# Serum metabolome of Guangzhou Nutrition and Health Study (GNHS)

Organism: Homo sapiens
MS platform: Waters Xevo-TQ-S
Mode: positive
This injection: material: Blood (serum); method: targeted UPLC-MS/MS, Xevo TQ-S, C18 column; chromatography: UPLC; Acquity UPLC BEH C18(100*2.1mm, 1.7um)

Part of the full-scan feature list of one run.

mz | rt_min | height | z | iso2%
493.100 | 4.75 | 9.7e3 | - | -
345.000 | 4.76 | 2.0e6 | - | -
340.000 | 4.79 | 4.2e6 | - | -
131.900 | 4.85 | 1.2e4 | - | -
131.900 | 4.95 | 1.3e4 | - | -
345.000 | 4.96 | 3.0e3 | - | -
481.100 | 4.99 | 9.2e3 | - | -
532.200 | 5.01 | 9.2e4 | - | -
340.000 | 5.12 | 1.7e4 | - | -
532.200 | 5.16 | 1.0e5 | - | -
